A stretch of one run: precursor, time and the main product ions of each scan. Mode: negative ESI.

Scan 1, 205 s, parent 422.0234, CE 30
|Ion m/z|Relative intensity|
|-----|-----|
|280.012|1000|
|122.026|245|
|264.031|222|

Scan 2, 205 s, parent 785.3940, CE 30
|Ion m/z|Relative intensity|
|-----|-----|
|397.134|1000|
|725.384|721|
|415.146|699|
|723.368|180|
|327.220|166|
|283.248|84|
|119.036|55|

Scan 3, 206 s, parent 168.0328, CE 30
|Ion m/z|Relative intensity|
|-----|-----|
|79.957|1000|

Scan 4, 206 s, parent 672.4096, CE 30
|Ion m/z|Relative intensity|
|-----|-----|
|262.090|1000|
|672.406|625|
|416.150|624|
|409.313|537|
|398.138|401|
|397.131|369|
|415.163|279|
|654.414|247|
|415.137|229|
|144.064|183|
|190.075|177|
|170.046|147|
|264.080|131|
|273.179|80|
|71.015|68|
|89.023|46|

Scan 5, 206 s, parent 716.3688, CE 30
|Ion m/z|Relative intensity|
|-----|-----|
|61.988|1000|
|397.137|156|
|399.155|125|
|397.124|93|

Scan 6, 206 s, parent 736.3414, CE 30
|Ion m/z|Relative intensity|
|-----|-----|
|61.989|1000|
|397.136|104|
|398.139|58|
|417.153|57|
|676.347|54|
|400.141|53|

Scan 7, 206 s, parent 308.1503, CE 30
|Ion m/z|Relative intensity|
|-----|-----|
|245.083|1000|
|61.990|754|

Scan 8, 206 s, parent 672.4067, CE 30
|Ion m/z|Relative intensity|
|-----|-----|
|262.092|1000|
|409.300|231|
|415.142|222|
|144.064|187|
|654.399|186|
|416.154|159|
|190.071|129|
|672.402|121|
|415.163|84|
|397.139|83|
|415.128|63|
|170.041|61|
|273.183|51|
|274.187|43|
|398.138|41|

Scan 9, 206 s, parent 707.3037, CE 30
|Ion m/z|Relative intensity|
|-----|-----|
|707.305|1000|
|415.143|788|
|397.134|333|
|460.213|269|
|273.175|138|
|490.224|93|
|662.321|54|

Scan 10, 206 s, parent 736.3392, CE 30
|Ion m/z|Relative intensity|
|-----|-----|
|61.988|1000|
|399.145|61|
|398.130|59|
|397.133|59|
|736.342|40|

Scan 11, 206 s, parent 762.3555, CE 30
|Ion m/z|Relative intensity|
|-----|-----|
|61.988|1000|
|398.139|485|
|397.135|161|

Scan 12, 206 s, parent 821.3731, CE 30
|Ion m/z|Relative intensity|
|-----|-----|
|147.030|1000|

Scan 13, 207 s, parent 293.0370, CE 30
|Ion m/z|Relative intensity|
|-----|-----|
|151.027|1000|
|220.146|294|
|109.047|207|
|61.989|125|

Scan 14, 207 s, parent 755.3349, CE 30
|Ion m/z|Relative intensity|
|-----|-----|
|695.316|1000|
|397.126|83|

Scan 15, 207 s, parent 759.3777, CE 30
|Ion m/z|Relative intensity|
|-----|-----|
|397.135|1000|
|301.220|346|
|699.361|276|
|415.143|245|
|235.081|57|

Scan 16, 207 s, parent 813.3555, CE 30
|Ion m/z|Relative intensity|
|-----|-----|
|497.141|1000|
|415.146|914|
|693.269|787|
|437.102|312|

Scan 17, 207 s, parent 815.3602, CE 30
|Ion m/z|Relative intensity|
|-----|-----|
|695.319|1000|
|695.336|361|
|141.015|317|
|755.368|287|
|695.296|240|
|275.205|108|
|755.317|107|
|357.199|74|
|673.336|68|
|437.118|55|
|695.284|52|

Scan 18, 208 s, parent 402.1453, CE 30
|Ion m/z|Relative intensity|
|-----|-----|
|175.005|1000|
|342.002|280|

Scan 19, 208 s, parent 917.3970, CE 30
|Ion m/z|Relative intensity|
|-----|-----|
|243.044|1000|
|917.405|325|
|797.317|227|
|737.300|109|
|244.045|63|

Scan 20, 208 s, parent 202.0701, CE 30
|Ion m/z|Relative intensity|
|-----|-----|
|59.014|1000|
|60.016|62|
|61.988|59|

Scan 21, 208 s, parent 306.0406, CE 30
|Ion m/z|Relative intensity|
|-----|-----|
|216.033|1000|
|96.047|917|
|199.051|840|
|172.004|669|
|74.990|552|
|164.031|436|
|61.990|402|
|232.007|259|
|74.997|221|
|198.025|120|
|172.039|112|

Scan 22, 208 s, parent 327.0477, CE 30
|Ion m/z|Relative intensity|
|-----|-----|
|59.014|1000|

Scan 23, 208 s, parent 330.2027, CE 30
|Ion m/z|Relative intensity|
|-----|-----|
|61.986|1000|
|286.164|818|
|130.083|690|

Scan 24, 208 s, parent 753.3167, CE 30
|Ion m/z|Relative intensity|
|-----|-----|
|693.304|1000|
|419.098|777|

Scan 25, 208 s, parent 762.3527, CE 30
|Ion m/z|Relative intensity|
|-----|-----|
|61.988|1000|

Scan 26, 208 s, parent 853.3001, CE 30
|Ion m/z|Relative intensity|
|-----|-----|
|793.280|1000|
|577.102|853|
|61.989|224|

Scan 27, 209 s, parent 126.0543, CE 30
|Ion m/z|Relative intensity|
|-----|-----|
|41.999|1000|

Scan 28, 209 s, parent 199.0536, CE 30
|Ion m/z|Relative intensity|
|-----|-----|
|116.930|1000|
|43.001|910|

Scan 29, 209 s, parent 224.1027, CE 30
|Ion m/z|Relative intensity|
|-----|-----|
|61.990|1000|
|161.046|424|
|59.010|154|

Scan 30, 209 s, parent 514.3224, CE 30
|Ion m/z|Relative intensity|
|-----|-----|
|470.289|1000|
|311.218|114|
|186.122|88|
|470.319|70|

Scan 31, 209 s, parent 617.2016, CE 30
|Ion m/z|Relative intensity|
|-----|-----|
|585.183|1000|
|572.972|424|

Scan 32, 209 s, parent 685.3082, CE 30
|Ion m/z|Relative intensity|
|-----|-----|
|397.133|1000|
|625.339|652|
|685.315|539|
|397.153|192|
|287.072|163|
|625.363|155|
|379.116|80|
|415.131|70|
|227.201|62|
|415.182|56|
|415.151|42|

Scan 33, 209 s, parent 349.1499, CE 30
|Ion m/z|Relative intensity|
|-----|-----|
|224.104|1000|
|171.077|494|
|127.087|351|
|128.072|215|
|248.977|115|
|180.106|79|
|172.980|71|
|41.999|70|
|248.993|62|
|52.020|49|

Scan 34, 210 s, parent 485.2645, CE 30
|Ion m/z|Relative intensity|
|-----|-----|
|485.260|1000|
|201.026|232|
|300.157|53|
|202.101|46|
|110.026|43|
|343.044|29|
|243.139|28|
|297.148|27|
|358.988|24|
|296.169|18|
|271.200|17|
|256.187|16|
|343.033|14|
|187.106|14|
|300.184|13|
|130.088|13|
|201.138|11|
|59.015|11|

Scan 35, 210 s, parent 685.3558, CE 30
|Ion m/z|Relative intensity|
|-----|-----|
|397.135|1000|
|625.348|243|
|415.141|202|

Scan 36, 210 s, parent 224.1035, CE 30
|Ion m/z|Relative intensity|
|-----|-----|
|61.990|1000|
|57.976|455|

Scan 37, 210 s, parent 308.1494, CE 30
|Ion m/z|Relative intensity|
|-----|-----|
|57.038|1000|
|43.018|521|
|41.007|509|

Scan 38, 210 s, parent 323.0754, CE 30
|Ion m/z|Relative intensity|
|-----|-----|
|158.960|1000|
|61.987|500|

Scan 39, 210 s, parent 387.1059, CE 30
|Ion m/z|Relative intensity|
|-----|-----|
|61.987|1000|
|59.016|976|

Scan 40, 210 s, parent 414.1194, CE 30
|Ion m/z|Relative intensity|
|-----|-----|
|61.988|1000|

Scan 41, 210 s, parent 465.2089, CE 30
|Ion m/z|Relative intensity|
|-----|-----|
|251.110|1000|
|258.081|811|
|404.270|761|
|59.013|582|
|233.104|578|
|348.167|235|
|223.116|188|

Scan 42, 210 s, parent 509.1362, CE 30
|Ion m/z|Relative intensity|
|-----|-----|
|148.005|1000|
|148.018|250|

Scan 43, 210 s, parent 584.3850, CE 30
|Ion m/z|Relative intensity|
|-----|-----|
|510.348|1000|

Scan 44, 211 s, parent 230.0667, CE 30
|Ion m/z|Relative intensity|
|-----|-----|
|43.017|1000|

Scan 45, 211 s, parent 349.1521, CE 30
|Ion m/z|Relative intensity|
|-----|-----|
|224.101|1000|
|171.076|925|
|127.085|458|
|128.073|267|
|248.979|207|
|180.120|141|
|52.021|113|
|182.997|106|
|41.999|93|
|220.986|78|

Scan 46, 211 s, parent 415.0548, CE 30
|Ion m/z|Relative intensity|
|-----|-----|
|371.231|1000|
|253.092|688|
|156.998|434|
|279.021|289|
|314.977|230|
|130.090|197|
|314.962|154|
|88.042|81|

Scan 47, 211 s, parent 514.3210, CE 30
|Ion m/z|Relative intensity|
|-----|-----|
|470.300|1000|
|186.127|122|
|187.109|79|

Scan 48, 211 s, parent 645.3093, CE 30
|Ion m/z|Relative intensity|
|-----|-----|
|247.170|1000|
|397.149|534|
|397.126|400|

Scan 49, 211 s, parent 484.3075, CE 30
|Ion m/z|Relative intensity|
|-----|-----|
|484.301|1000|
|140.008|189|

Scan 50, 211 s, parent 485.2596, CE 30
|Ion m/z|Relative intensity|
|-----|-----|
|485.263|1000|
|300.157|109|
|201.025|51|
|256.166|44|
|259.124|29|
|243.138|25|
|110.024|18|
|399.189|17|
|130.092|14|
|130.054|7|
|256.198|7|
|169.096|5|

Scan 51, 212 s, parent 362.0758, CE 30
|Ion m/z|Relative intensity|
|-----|-----|
|174.014|1000|
|142.996|907|
|112.987|483|
|218.004|448|

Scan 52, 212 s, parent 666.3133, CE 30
|Ion m/z|Relative intensity|
|-----|-----|
|593.310|1000|
|593.287|909|
|563.285|708|
|575.292|448|
|557.276|264|
|545.278|174|

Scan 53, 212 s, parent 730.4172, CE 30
|Ion m/z|Relative intensity|
|-----|-----|
|730.411|1000|
|670.291|274|
|700.406|117|
|594.292|107|
|594.327|43|
|61.990|14|

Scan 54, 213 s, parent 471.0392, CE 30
|Ion m/z|Relative intensity|
|-----|-----|
|329.017|1000|
|254.985|881|
|61.990|651|
|239.012|568|

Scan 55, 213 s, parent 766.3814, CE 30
|Ion m/z|Relative intensity|
|-----|-----|
|766.385|1000|
|722.368|299|
|722.352|149|
|61.992|109|

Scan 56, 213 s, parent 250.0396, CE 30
|Ion m/z|Relative intensity|
|-----|-----|
|234.121|1000|
|47.970|679|
|82.033|592|
|61.993|257|

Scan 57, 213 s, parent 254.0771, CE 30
|Ion m/z|Relative intensity|
|-----|-----|
|61.990|1000|

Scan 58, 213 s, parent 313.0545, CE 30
|Ion m/z|Relative intensity|
|-----|-----|
|59.016|1000|

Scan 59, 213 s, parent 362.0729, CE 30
|Ion m/z|Relative intensity|
|-----|-----|
|112.989|1000|
|174.020|591|
|99.010|267|
|204.024|256|
|143.003|107|
|61.990|106|
|59.012|69|

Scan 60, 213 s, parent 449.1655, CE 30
|Ion m/z|Relative intensity|
|-----|-----|
|266.063|1000|
|263.141|142|

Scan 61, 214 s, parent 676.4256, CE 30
|Ion m/z|Relative intensity|
|-----|-----|
|598.395|1000|
|584.388|380|
|347.265|293|
|365.272|240|
|347.255|234|
|539.322|219|
|602.384|154|

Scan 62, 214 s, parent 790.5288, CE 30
|Ion m/z|Relative intensity|
|-----|-----|
|790.528|1000|
|670.290|29|
|421.180|14|
|59.014|7|

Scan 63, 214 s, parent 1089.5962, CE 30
|Ion m/z|Relative intensity|
|-----|-----|
|1089.597|1000|
|1003.330|38|
|71.013|10|

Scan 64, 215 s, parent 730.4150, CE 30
|Ion m/z|Relative intensity|
|-----|-----|
|730.421|1000|
|700.394|113|
|670.295|69|
|686.502|49|
|658.523|48|
|700.451|25|
|605.257|12|

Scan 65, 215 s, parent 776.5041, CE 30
|Ion m/z|Relative intensity|
|-----|-----|
|776.511|1000|
|758.379|34|
|746.364|21|
|241.016|21|
|746.392|21|
|518.266|19|

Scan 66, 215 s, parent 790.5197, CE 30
|Ion m/z|Relative intensity|
|-----|-----|
|790.528|1000|
|670.298|18|
|788.026|12|

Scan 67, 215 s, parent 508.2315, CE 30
|Ion m/z|Relative intensity|
|-----|-----|
|361.097|1000|
|311.185|186|

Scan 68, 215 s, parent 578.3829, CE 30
|Ion m/z|Relative intensity|
|-----|-----|
|519.363|1000|
|516.898|100|

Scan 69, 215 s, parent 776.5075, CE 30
|Ion m/z|Relative intensity|
|-----|-----|
|776.511|1000|
|241.013|6|

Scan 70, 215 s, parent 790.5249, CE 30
|Ion m/z|Relative intensity|
|-----|-----|
|790.524|1000|
|776.507|23|
|241.011|11|

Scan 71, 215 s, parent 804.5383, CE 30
|Ion m/z|Relative intensity|
|-----|-----|
|804.534|1000|
|790.529|283|
|790.490|94|
|61.986|26|

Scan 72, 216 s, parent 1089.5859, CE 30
|Ion m/z|Relative intensity|
|-----|-----|
|1089.590|1000|
|1089.630|203|

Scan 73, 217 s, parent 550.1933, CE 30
|Ion m/z|Relative intensity|
|-----|-----|
|175.054|1000|
|300.097|102|

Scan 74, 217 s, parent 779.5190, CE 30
|Ion m/z|Relative intensity|
|-----|-----|
|779.528|1000|
|779.601|59|

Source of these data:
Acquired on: ABI Sciex 6600 TripleTOF
Preparation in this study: Frozen holobiont ground, extracted with methanol/acetonitrile/water (2:2:1), dried, reconstituted in acetonitrile/water; HILIC (BEH Amide) LC-MS/MS on TripleTOF 6600, IDA, positive and negative modes.
Method: HILIC, negative mode
Run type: pooled QC
This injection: material: Holobiont; chromatography: HILIC; ACQUITY UPLC BEH Amide (100 x 2.1mm,1.7um); sample source: holobiont
Project: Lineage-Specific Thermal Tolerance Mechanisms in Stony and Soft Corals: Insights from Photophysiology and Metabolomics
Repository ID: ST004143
